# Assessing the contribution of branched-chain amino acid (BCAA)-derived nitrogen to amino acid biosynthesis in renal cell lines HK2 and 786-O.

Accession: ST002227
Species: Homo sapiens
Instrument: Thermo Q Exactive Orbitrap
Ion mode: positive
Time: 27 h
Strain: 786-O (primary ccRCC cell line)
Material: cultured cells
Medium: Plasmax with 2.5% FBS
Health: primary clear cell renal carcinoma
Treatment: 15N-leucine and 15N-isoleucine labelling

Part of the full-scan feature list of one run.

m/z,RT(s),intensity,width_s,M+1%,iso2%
339.620,670,7.7e4,14,-,-
185.070,671,4.4e5,8,-,-
139.049,671,1.4e5,6,-,-
214.005,671,1.3e5,14,-,-
112.069,671,8.5e4,38,-,-
250.117,671,7.9e4,13,-,-
256.058,672,1.2e5,20,-,-
184.079,673,7.6e5,23,-,-
184.094,673,2.6e5,15,-,-
184.059,673,1.7e5,34,-,-
141.138,673,1.5e5,16,-,-
367.128,673,1.1e5,11,-,-
155.117,673,9.5e4,23,-,-
222.028,675,2.3e5,19,-,-
367.138,675,2.0e5,10,-,-
568.182,675,1.6e5,18,-,-
271.102,675,1.2e5,11,-,-
166.026,675,1.1e5,10,-,-
418.144,675,1.1e5,8,-,-
150.127,675,1.1e5,13,-,-
388.252,675,9.4e4,21,-,-
540.445,675,9.1e4,11,-,-
156.041,676,8.6e5,21,-,-
88.075,676,6.8e5,14,-,-
395.159,676,3.0e5,16,-,-
228.036,676,2.6e5,14,-,-
340.026,676,1.8e5,23,-,-
95.060,676,1.2e5,13,-,-
166.974,676,1.2e5,8,-,-
358.120,676,1.2e5,9,-,-
366.107,676,1.1e5,19,-,-
168.122,676,1.0e5,15,-,-
461.137,676,1.0e5,8,-,-
154.122,676,8.6e4,8,-,-
98.984,677,8.7e5,15,-,-
185.070,677,5.8e5,21,-,-
124.999,677,4.0e5,27,-,-
106.086,677,2.9e5,193,-,-
256.164,677,2.3e5,171,-,-
232.094,677,1.4e5,9,-,-
186.052,677,1.0e5,9,-,-
88.050,677,9.1e4,24,-,-
417.141,678,6.1e5,13,-,-
231.097,678,5.3e5,13,-,-
284.031,678,4.6e5,24,-,-
232.039,678,2.2e5,28,-,-
336.139,678,1.9e5,11,-,-
427.152,678,1.9e5,23,-,-
184.053,678,1.7e5,14,-,-
388.225,678,1.7e5,186,-,-
268.028,678,1.5e5,16,-,-
300.200,678,1.2e5,164,-,-
334.000,678,1.1e5,15,-,-
212.032,678,1.0e5,10,-,-
142.116,678,9.4e4,13,-,-
495.119,678,9.1e4,10,-,-
276.166,678,9.1e4,9,-,-
88.075,680,6.7e5,6,-,-
184.096,680,3.9e5,18,-,-
184.139,680,2.4e5,11,-,-
320.242,680,2.4e5,197,-,-
263.048,680,2.0e5,28,-,-
237.169,680,1.3e5,21,-,-
447.158,680,1.2e5,20,-,-
155.046,680,1.0e5,114,-,-
125.096,680,1.0e5,6,-,-
204.086,680,8.8e4,10,-,-
212.074,680,8.0e4,18,-,-
184.056,681,2.3e5,18,-,-
142.122,681,1.6e5,178,-,-
311.198,681,1.5e5,10,-,-
570.455,681,1.5e5,18,-,-
167.106,681,1.3e5,10,-,-
162.928,681,1.1e5,24,-,-
185.153,681,8.5e4,13,-,-
100.121,681,8.4e4,20,-,-
136.949,681,7.9e4,15,-,-
184.089,682,2.1e5,19,-,-
255.063,682,1.8e5,13,-,-
268.892,682,1.5e5,15,-,-
245.149,682,1.5e5,71,-,-
301.140,682,8.3e4,9,-,-
245.185,682,7.6e4,14,-,-
109.064,684,9.6e4,35,-,-
173.020,684,9.5e4,11,-,-
144.138,684,8.3e4,13,-,-
256.174,684,8.3e4,18,-,-
191.127,684,8.3e4,9,-,-
203.955,684,8.1e4,28,-,-
169.058,684,8.0e4,14,-,-
284.170,685,9.4e4,11,-,-
274.909,686,1.3e5,15,-,-
276.106,686,1.0e5,10,-,-
308.884,686,9.3e4,13,-,-
200.200,686,8.7e4,16,-,-
112.086,686,7.7e4,13,-,-
184.105,687,1.3e5,10,-,-
98.984,689,8.6e5,9,-,-
234.040,689,8.7e4,14,-,-
610.229,689,8.4e4,14,-,-
